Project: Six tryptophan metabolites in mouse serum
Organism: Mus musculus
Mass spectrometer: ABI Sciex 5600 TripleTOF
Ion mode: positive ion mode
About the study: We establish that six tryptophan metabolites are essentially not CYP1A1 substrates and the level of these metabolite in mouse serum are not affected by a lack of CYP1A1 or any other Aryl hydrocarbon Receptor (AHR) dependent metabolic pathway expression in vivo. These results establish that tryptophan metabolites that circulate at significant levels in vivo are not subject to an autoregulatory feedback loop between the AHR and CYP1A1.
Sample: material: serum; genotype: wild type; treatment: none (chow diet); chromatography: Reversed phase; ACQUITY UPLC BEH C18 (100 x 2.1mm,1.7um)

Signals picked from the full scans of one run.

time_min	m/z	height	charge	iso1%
0.17	181.0903	6.1e1	-	-
0.22	392.8148	6.8e1	-	-
0.30	263.9022	5.1e1	-	-
0.35	301.0731	5.8e1	-	-
0.39	193.1222	4.5e1	-	-
0.39	283.8287	3.8e1	-	-
0.43	145.1323	7.7e1	-	-
0.43	140.9913	6.8e1	-	-
0.43	307.8612	6.8e1	-	-
0.43	144.9827	6.7e1	-	-
0.43	219.1742	6.3e1	-	-
0.43	205.0859	5.3e1	-	-
0.43	247.8932	4.9e1	-	-
0.43	136.9206	4.8e1	-	-
0.43	86.0600	4.7e1	-	-
0.43	335.8631	4.7e1	-	-
0.43	166.9559	4.4e1	-	-
0.43	129.9534	4.2e1	-	-
0.43	253.1819	4.0e1	-	-
0.43	115.9600	4.0e1	-	-
0.43	108.9605	3.7e1	-	-
0.43	129.9711	3.5e1	-	-
0.43	90.9023	3.2e1	-	-
0.48	141.9339	1.7e2	-	-
0.48	272.8783	1.3e2	-	-
0.48	248.8593	1.1e2	-	-
0.48	192.9397	9.6e1	-	-
0.48	285.8510	8.4e1	-	-
0.48	334.8665	7.1e1	-	-
0.48	131.1160	6.9e1	-	-
0.48	121.1001	6.4e1	-	-
0.48	132.9948	6.3e1	-	-
0.48	178.9140	5.5e1	-	-
0.48	199.1683	5.4e1	-	-
0.48	53.8437	4.3e1	-	-
0.52	412.7657	7.2e1	-	-
0.56	55.0070	1.3e2	-	-
0.56	310.8473	9.8e1	-	-
0.56	374.0974	6.0e1	-	-
0.56	332.0923	4.6e1	-	-
0.56	144.9575	4.6e1	-	-
0.56	190.9621	3.6e1	-	-
0.61	393.2974	6.8e1	-	-
0.61	191.1049	4.5e1	-	-
0.61	56.1547	3.2e1	-	-
0.61	179.1051	3.1e1	-	-
0.65	262.8555	7.9e1	-	-
0.65	98.9834	3.9e1	-	-
0.69	414.2686	6.3e1	-	-
0.74	245.0785	1.1e2	-	-
0.74	519.1368	9.6e1	-	-
0.74	127.9750	6.2e1	-	-
0.74	171.0989	5.9e1	-	-
0.74	172.9567	5.2e1	-	-
0.78	194.1175	7.8e2	1	17
0.78	303.8845	1.2e2	-	-
0.78	138.9699	1.2e2	-	-
0.78	184.9866	6.7e1	-	-
0.78	209.9434	6.0e1	-	-
0.82	218.8653	5.8e1	-	-
0.99	191.0764	2.0e3	-	-
1.08	202.4145	1.7e3	-	-
1.08	169.9848	1.6e3	-	-
1.08	156.0423	5.5e2	-	-
1.12	116.0698	2.0e3	-	-
1.12	246.3337	1.3e3	-	-
1.12	159.0754	7.8e2	-	-
1.17	351.1821	1.4e3	-	-
1.17	187.0574	8.8e2	-	-
1.17	423.0628	7.7e2	-	-
1.21	197.0536	1.3e3	-	-
1.21	375.0517	6.8e2	-	-
1.21	305.1467	6.4e2	-	-
1.21	98.9831	3.5e2	-	-
1.34	219.0973	1.6e3	-	-
1.38	101.0023	1.4e3	-	-
1.38	330.0734	1.0e3	-	-
1.38	166.0848	5.2e2	-	-
1.38	171.0754	5.1e2	-	-
1.38	144.0649	4.3e2	-	-
1.43	236.9987	1.9e3	-	-
1.43	113.0333	1.4e3	-	-
1.43	387.0101	9.3e2	-	-
1.43	205.0599	5.9e2	-	-
1.43	171.0249	5.1e2	-	-
1.43	131.9287	3.2e2	-	-
1.47	152.0315	1.4e3	-	-
1.51	135.0019	5.9e2	-	-
1.56	233.9817	1.9e3	-	-
1.56	205.9861	9.1e2	-	-
1.56	333.9817	3.9e2	-	-
1.56	334.9700	2.2e2	-	-
1.60	393.9814	1.2e3	-	-
1.60	382.0175	1.1e3	-	-
1.60	291.9848	7.3e2	-	-
1.60	212.0532	6.4e2	-	-
1.60	139.0018	6.3e2	-	-
1.60	129.0171	5.0e2	-	-
1.60	56.0488	3.4e2	-	-
1.60	111.0071	3.2e2	-	-
1.60	321.9979	1.9e2	-	-
1.60	156.0775	1.8e2	-	-
1.64	666.0708	2.3e3	-	-
1.64	325.1604	1.7e3	-	-
1.64	334.0433	1.3e3	-	-
1.64	362.0096	1.8e2	-	-
1.69	113.0337	1.8e3	-	-
1.69	245.0776	1.1e3	-	-
1.69	389.1568	8.7e2	-	-
1.69	180.1025	6.6e2	-	-
1.69	173.0911	4.2e2	-	-
1.73	455.0909	2.3e3	-	-
1.73	377.0503	1.8e3	-	-
1.73	387.9363	9.5e2	-	-
1.73	241.1543	8.1e2	-	-
1.73	184.0565	6.9e2	-	-
1.73	338.3891	6.9e2	-	-
1.73	213.1236	5.6e2	-	-
1.73	495.1349	4.6e2	-	-
1.73	372.1032	3.6e2	-	-
1.77	267.1336	1.8e3	-	-
1.77	141.0149	1.7e3	-	-
1.77	162.9975	1.4e3	-	-
1.77	319.9824	9.3e2	-	-
1.77	213.9791	8.8e2	-	-
1.77	353.0165	8.4e2	-	-
1.77	73.0278	6.3e2	-	-
1.77	380.0038	3.9e2	-	-
1.77	401.9475	3.5e2	-	-
1.77	343.0607	2.8e2	-	-
1.77	357.0082	2.7e2	-	-
1.77	288.1193	2.6e2	-	-
1.77	363.9726	2.3e2	-	-
1.77	162.0752	2.2e2	-	-
1.77	347.9753	1.8e2	-	-
1.77	172.9542	1.7e2	-	-
1.82	322.1068	1.8e3	1	17
1.82	289.9721	1.4e3	-	-
1.82	273.9759	5.4e2	-	-
1.82	392.0032	4.6e2	-	-
1.82	113.9629	3.6e2	-	-
1.82	113.1064	1.6e2	-	-
1.82	326.9104	1.3e2	-	-
1.86	221.0921	3.8e2	-	-
1.86	297.1434	1.0e2	-	-
1.90	158.9610	3.3e2	-	-
1.90	154.0472	2.9e2	-	-
1.90	348.0694	2.4e2	-	-
1.94	60.0444	8.2e1	-	-
1.99	130.0862	7.5e1	-	-
2.03	204.9789	7.1e2	-	-
2.03	290.0862	3.4e2	-	-
2.03	339.0347	3.1e2	-	-
2.03	364.0653	2.4e2	-	-
2.03	136.0612	2.4e2	-	-
2.03	319.9730	2.2e2	-	-
2.03	297.9910	1.8e2	-	-
2.07	218.9948	1.9e3	1	15
2.07	127.0364	1.6e3	-	-
2.07	351.0964	1.1e3	-	-
2.07	149.0188	7.4e2	-	-
2.07	335.1195	6.6e2	-	-
2.07	359.9827	5.6e2	-	-
2.07	265.0220	4.8e2	-	-
2.07	437.0696	3.9e2	-	-
2.07	175.9766	3.7e2	-	-
2.07	386.0427	3.5e2	-	-
2.07	261.0250	3.3e2	-	-
2.07	410.0185	3.0e2	-	-
2.07	381.9648	2.9e2	-	-
2.07	306.0031	2.8e2	-	-
2.07	517.9491	2.7e2	-	-
2.07	347.0181	2.5e2	-	-
2.07	349.9940	2.3e2	-	-
2.07	285.0022	2.1e2	-	-
2.07	247.9601	1.5e2	-	-
2.07	392.2882	1.4e2	-	-
2.07	315.1132	1.1e2	-	-
2.12	367.0685	2.1e3	1	15
2.12	217.9873	1.1e3	-	-
2.12	251.0638	9.6e2	-	-
2.12	360.9883	6.9e2	1	40
2.12	284.0994	6.9e2	-	-
2.12	455.0898	6.7e2	-	-
2.12	408.0956	5.8e2	-	-
2.12	393.1069	5.2e2	-	-
2.12	388.0414	4.8e2	-	-
2.12	345.0171	4.2e2	-	-
2.12	87.0437	4.1e2	-	-
2.12	185.0421	3.8e2	-	-
2.12	152.0567	3.5e2	-	-
2.12	290.9501	3.4e2	-	-
2.12	203.0227	3.4e2	-	-
2.12	338.0298	3.3e2	-	-
2.12	336.1218	3.0e2	-	-
2.12	140.0675	2.8e2	-	-
2.12	260.0171	2.5e2	-	-
2.12	374.0658	2.5e2	-	-
2.12	194.9513	2.4e2	-	-
2.12	350.9993	2.4e2	-	-
2.12	256.9428	2.3e2	-	-
2.12	124.9910	1.2e2	-	-
2.16	307.0440	1.5e3	1	16
2.16	291.1049	1.0e3	-	-
2.16	69.0696	5.9e2	-	-
2.16	176.0656	5.6e2	-	-
2.16	203.9713	5.4e2	-	-
2.16	415.0857	4.3e2	-	-
2.16	175.0479	4.3e2	-	-
2.16	459.0461	4.0e2	-	-
2.16	323.0047	3.4e2	-	-
2.16	394.1122	3.1e2	-	-
2.16	329.0398	3.0e2	-	-
2.16	420.1569	2.7e2	-	-
2.16	317.9967	2.5e2	-	-
2.16	318.9716	1.5e2	-	-
2.16	115.0750	1.5e2	-	-
2.16	409.0090	1.4e2	-	-
2.20	153.0657	1.2e3	-	-
2.20	269.0877	1.0e3	-	-
2.20	333.0833	3.5e2	-	-
2.20	409.1510	2.9e2	-	-
2.20	329.1414	2.7e2	-	-
2.20	283.9918	2.5e2	-	-
2.20	142.9385	2.1e2	-	-
2.25	136.0385	6.5e2	-	-
2.25	86.0599	6.3e2	-	-
2.25	200.0010	4.5e2	-	-
2.25	387.0275	4.1e2	-	-
2.25	391.2829	3.7e2	-	-
2.25	135.4490	3.3e2	-	-
2.25	332.0972	3.0e2	-	-
2.25	444.2407	2.3e2	-	-
2.25	379.0561	2.1e2	-	-
2.25	322.1137	1.6e2	-	-
2.25	123.0551	1.1e2	-	-
2.25	361.1587	1.0e2	-	-
2.29	372.0698	4.8e2	-	-
2.29	131.6906	4.7e2	-	-
2.29	85.8308	1.5e2	-	-
2.29	55.0111	9.4e1	-	-
2.33	154.0835	1.4e3	-	-
2.33	109.0756	1.2e3	1	13
2.33	458.0403	4.1e2	-	-
2.33	177.0633	3.3e2	-	-
2.33	115.0098	2.0e2	-	-
2.33	116.0707	9.2e1	-	-
2.38	472.0311	3.5e2	-	-
2.38	167.4161	2.9e2	-	-
2.38	447.2000	2.6e2	-	-
2.38	173.9608	2.1e2	-	-
2.38	100.0756	1.0e2	-	-
2.38	235.1691	8.0e1	-	-
2.38	73.9449	4.5e1	-	-
2.42	162.1115	1.3e2	-	-
2.42	55.0062	1.1e2	-	-
2.46	351.1809	8.2e2	-	-
2.46	353.1945	6.1e2	-	-
2.46	199.0843	4.9e2	-	-
2.46	205.0538	2.8e2	-	-
2.46	204.0644	2.8e2	-	-
2.46	164.9200	2.6e2	-	-
2.46	55.9337	1.9e2	-	-
2.46	163.7553	1.9e2	-	-
2.46	115.0530	1.8e2	-	-
2.46	136.0600	1.5e2	-	-
2.46	466.1023	1.5e2	-	-
2.46	148.0753	1.3e2	-	-
2.46	164.0731	1.2e2	-	-
2.46	110.0087	6.6e1	-	-
2.51	297.0531	4.2e2	-	-
2.51	198.7400	4.1e2	-	-
2.51	175.0848	2.5e2	-	-
2.51	131.9297	2.5e2	-	-
2.51	193.0972	1.8e2	-	-
2.51	309.2030	1.7e2	-	-
2.51	113.1072	1.6e2	-	-
2.51	369.3545	1.5e2	-	-
2.51	176.9835	1.4e2	-	-
2.51	233.9787	1.4e2	-	-
2.51	152.0695	1.0e2	-	-
2.51	72.0799	7.7e1	-	-
2.55	141.9581	8.8e2	1	13
2.55	126.9693	1.6e2	-	-
2.55	163.0722	1.6e2	-	-
2.55	117.9343	1.3e2	-	-
2.55	119.0873	1.1e2	-	-
2.55	139.9644	1.1e2	-	-
2.59	64.0056	2.5e2	-	-
2.59	280.9967	2.4e2	-	-
2.59	159.1144	1.7e2	-	-
2.59	195.9131	1.2e2	-	-
2.64	53.0131	1.8e3	-	-
2.64	97.9684	2.9e2	-	-
2.64	59.0489	2.7e2	-	-
2.64	92.0116	1.1e2	-	-
2.64	189.0067	1.1e2	-	-
2.64	51.9942	4.5e1	-	-
2.68	79.0206	2.4e2	-	-
2.68	372.1000	2.4e2	-	-
2.68	155.0024	2.0e2	-	-
2.68	270.9644	1.5e2	-	-
2.72	221.0924	1.3e3	-	-
2.72	308.0900	8.8e2	-	-
2.72	203.0810	8.3e2	1	17
2.72	194.1173	4.9e2	-	-
2.72	204.1231	4.4e2	-	-
2.72	182.0792	3.6e2	-	-
2.72	307.5870	3.0e2	-	-
2.72	257.1138	2.9e2	-	-
2.72	149.0200	2.1e2	-	-
2.72	159.0649	1.6e2	-	-
2.72	128.9504	1.2e2	-	-
2.76	316.1370	1.4e3	-	-
2.76	188.0819	9.3e2	-	-
2.76	642.1564	6.1e2	-	-
2.76	191.0813	5.4e2	-	-
2.76	313.1411	4.4e2	-	-
2.76	484.1156	4.0e2	-	-
2.76	335.1251	2.9e2	-	-
2.76	386.1126	1.6e2	-	-
2.76	275.1603	1.6e2	-	-
2.76	145.0491	1.6e2	-	-
2.81	655.1701	1.4e3	-	-
2.81	328.0888	7.3e2	-	-
2.81	144.0644	3.5e2	-	-
2.81	133.9263	1.1e2	-	-
2.81	129.0529	7.8e1	-	-
2.85	122.0961	1.4e3	-	-
2.85	413.1227	1.0e3	-	-
2.85	340.1592	8.8e2	-	-
2.85	310.1752	6.0e2	-	-
2.85	279.1552	3.6e2	-	-
2.85	478.1103	3.4e2	-	-
2.85	207.0766	3.2e2	-	-
2.85	326.1483	1.7e2	-	-
2.85	275.1107	1.2e2	-	-
2.85	124.9652	9.4e1	-	-
2.89	358.1996	2.6e2	-	-
2.94	96.9602	2.1e2	-	-
2.94	215.1394	1.9e2	-	-
2.94	193.9201	1.6e2	-	-
2.94	117.0549	1.6e2	-	-
2.98	172.0964	4.2e2	-	-
2.98	55.9339	1.0e2	-	-
3.02	107.0485	1.3e3	-	-
3.07	325.0531	5.0e2	-	-
3.07	53.8438	8.3e1	-	-
3.11	366.1648	1.3e3	-	-
3.11	371.0987	1.1e3	-	-
3.11	268.1297	6.8e2	-	-
3.11	372.1034	6.6e2	-	-
3.11	221.0919	4.4e2	-	-
3.11	210.9224	3.0e2	-	-
3.11	445.1186	2.2e2	-	-
3.11	130.0494	1.6e2	-	-
3.11	72.9366	1.3e2	-	-
3.11	182.9613	7.0e1	-	-
3.15	373.1603	8.4e2	1	27
3.15	199.1071	2.5e2	-	-
3.15	126.9711	1.2e2	-	-
3.20	328.1393	2.2e3	-	-
3.20	217.1074	4.2e2	-	-
3.20	127.0390	9.2e1	-	-
3.24	182.0791	1.8e2	-	-
3.28	168.0629	2.0e3	-	-
3.28	127.0726	1.8e3	-	-
3.28	205.0155	1.8e3	-	-
3.28	412.1275	4.0e2	-	-
3.28	307.0838	3.1e2	-	-
3.28	164.9198	2.7e2	-	-
3.28	64.0051	1.8e2	-	-
3.28	568.2184	1.7e2	-	-
3.28	142.9384	1.6e2	-	-
3.28	413.2661	1.6e2	-	-
3.28	641.1559	1.0e2	-	-
3.33	308.0910	5.4e2	-	-
3.33	169.0184	3.1e2	-	-
3.33	149.0225	1.0e2	-	-
3.33	159.1125	8.9e1	-	-
3.37	257.0996	4.1e2	-	-
3.37	255.0588	2.3e2	-	-
3.37	283.1267	2.0e2	-	-
3.37	160.0755	1.8e2	-	-
3.37	186.9558	1.3e2	-	-
3.37	341.0917	1.2e2	-	-
3.41	185.0805	1.8e3	-	-
3.41	113.0590	1.0e3	-	-
3.41	121.0646	3.1e2	-	-
3.41	279.0936	1.6e2	-	-
3.41	332.0939	1.1e2	-	-
3.41	333.0842	1.1e2	-	-
3.41	122.0953	9.0e1	-	-
3.46	102.0909	5.7e2	-	-
3.46	322.1502	2.6e2	-	-
3.46	204.1225	2.3e2	-	-
3.46	158.0813	1.7e2	-	-
3.46	215.0158	1.6e2	-	-
3.46	194.1178	1.6e2	-	-
3.46	172.9769	1.4e2	-	-
